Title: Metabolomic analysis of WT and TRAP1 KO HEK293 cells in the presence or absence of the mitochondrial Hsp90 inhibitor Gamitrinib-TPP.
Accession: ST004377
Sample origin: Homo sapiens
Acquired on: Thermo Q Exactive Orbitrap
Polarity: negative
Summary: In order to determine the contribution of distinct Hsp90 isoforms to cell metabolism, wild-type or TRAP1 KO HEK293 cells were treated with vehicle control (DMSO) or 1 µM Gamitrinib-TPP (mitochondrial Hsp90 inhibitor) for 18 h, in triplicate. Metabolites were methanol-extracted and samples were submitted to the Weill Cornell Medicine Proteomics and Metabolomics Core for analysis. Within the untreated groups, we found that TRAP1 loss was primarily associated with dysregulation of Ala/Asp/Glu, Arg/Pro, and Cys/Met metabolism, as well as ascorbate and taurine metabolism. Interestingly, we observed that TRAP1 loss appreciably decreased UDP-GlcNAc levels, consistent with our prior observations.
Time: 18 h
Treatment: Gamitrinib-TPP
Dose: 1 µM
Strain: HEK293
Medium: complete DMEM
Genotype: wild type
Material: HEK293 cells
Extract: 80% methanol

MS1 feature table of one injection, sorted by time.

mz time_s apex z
168.999 915 3.6e4 -
155.021 915 2.6e4 -
409.110 916 3.5e5 1
339.992 916 5.5e4 -
131.986 916 3.2e4 -
380.881 916 2.6e4 -
141.023 917 3.4e4 -
191.027 919 1.5e5 -
189.041 919 8.2e4 -
191.091 919 4.4e4 -
155.009 919 3.6e4 -
456.846 919 2.7e4 -
191.037 919 2.6e4 -
293.998 920 1.2e5 -
274.907 920 3.6e4 -
191.004 920 3.6e4 -
213.086 920 3.0e4 -
502.930 921 5.2e4 -
262.057 921 4.1e4 -
380.869 921 3.1e4 -
458.948 921 3.0e4 -
167.046 921 2.6e4 -
360.971 922 9.7e4 -
304.061 922 6.9e4 -
480.930 922 3.0e4 -
298.932 924 1.7e5 -
316.888 924 3.7e4 -
402.917 924 2.9e4 -
232.903 925 3.7e4 -
358.055 926 7.5e4 -
205.036 928 1.4e5 -
175.025 928 7.8e4 -
504.867 928 3.5e4 -
188.057 928 2.6e4 -
174.041 930 1.5e5 -
166.975 930 5.0e4 -
221.060 930 4.2e4 -
141.011 930 3.7e4 -
164.036 930 3.3e4 -
174.939 930 3.3e4 -
140.047 930 2.8e4 -
147.049 930 2.6e4 -
238.911 933 4.5e4 -
152.047 933 3.1e4 -
369.000 934 4.7e4 -
186.934 934 3.2e4 -
342.967 934 2.9e4 -
282.958 936 1.7e5 -
402.056 936 5.5e4 -
480.829 936 3.2e4 -
340.931 937 2.9e4 -
286.068 938 1.3e5 -
216.981 938 9.3e4 -
138.980 938 3.1e4 -
238.981 940 3.5e4 -
350.909 940 3.0e4 -
387.026 940 2.7e4 -
360.935 941 4.0e4 -
154.966 942 1.5e5 -
230.530 942 8.5e4 -
410.878 942 2.7e4 -
342.979 944 3.6e4 -
248.974 944 2.6e4 -
486.856 945 3.2e4 -
119.039 945 2.9e4 -
386.034 946 1.1e5 -
71.014 946 2.7e4 -
260.976 948 2.7e5 -
162.956 948 4.7e4 -
155.009 948 3.6e4 -
200.955 948 3.6e4 -
474.844 948 2.8e4 -
184.938 949 6.6e4 -
339.200 950 2.9e4 -
110.940 950 2.8e4 -
183.103 950 2.7e4 -
305.045 951 1.3e5 -
271.473 953 1.2e5 -
301.484 953 1.1e5 2
380.935 953 5.4e4 -
356.910 953 3.0e4 -
141.011 954 3.6e4 -
603.977 954 3.5e4 -
139.938 954 2.9e4 -
154.975 955 7.1e4 -
442.018 955 5.5e4 -
320.914 955 4.4e4 -
521.984 957 1.4e5 -
543.967 957 3.7e4 -
276.950 957 3.6e4 -
186.518 957 3.2e4 -
271.974 957 3.1e4 -
119.039 957 2.6e4 -
237.871 958 7.1e4 -
270.499 958 5.4e4 -
239.872 958 4.1e4 -
396.866 958 2.6e4 -
318.493 959 1.2e5 2
238.870 959 6.9e4 -
236.871 959 4.1e4 -
